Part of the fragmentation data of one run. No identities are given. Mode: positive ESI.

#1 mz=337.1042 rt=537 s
337.104 [74]
264.762 [5]
209.016 [6]
200.952 [11]
67.023 [5]
64.978 [100]

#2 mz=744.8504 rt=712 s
595.200 [3]
471.403 [3]
463.833 [2]
463.120 [3]
459.829 [3]
404.916 [4]
336.927 [28]
226.951 [5]
221.262 [2]
212.181 [2]
200.952 [100]
158.964 [3]
90.977 [7]
64.978 [48]

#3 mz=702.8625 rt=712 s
362.926 [11]
274.839 [3]
226.951 [100]
158.964 [57]
90.977 [50]
54.947 [3]

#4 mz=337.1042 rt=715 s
337.104 [23]
200.952 [14]
90.977 [3]
64.978 [100]

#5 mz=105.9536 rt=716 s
99.003 [11]
97.008 [100]
78.997 [16]
64.928 [69]
60.987 [5]

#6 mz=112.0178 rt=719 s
106.963 [16]
98.007 [47]
97.009 [3]
89.002 [100]
88.952 [57]
88.004 [6]
79.996 [2]
70.942 [87]

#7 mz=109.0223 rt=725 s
103.956 [4]
95.012 [4]
90.948 [3]
86.006 [37]
85.945 [5]
77.001 [5]
72.937 [3]
68.943 [4]
67.935 [100]
51.940 [2]

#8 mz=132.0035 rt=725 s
126.924 [2]
122.019 [43]
121.966 [26]
117.959 [3]
115.964 [8]
113.964 [74]
108.958 [21]
108.914 [4]
103.955 [2]
100.024 [3]
99.003 [21]
98.007 [9]
97.009 [24]
90.948 [71]
90.903 [25]
89.002 [15]
88.004 [35]
73.029 [4]
72.937 [100]
62.929 [35]

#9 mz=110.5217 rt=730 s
108.958 [2]
97.009 [6]
96.009 [8]
90.948 [4]
88.004 [14]
87.004 [100]
77.999 [13]
72.937 [4]

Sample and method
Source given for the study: environmental samples
Instrument: Q Exactive
Sample: method: C18 reversed-phase, positive mode, Q Exactive DDA; material: soil
Project: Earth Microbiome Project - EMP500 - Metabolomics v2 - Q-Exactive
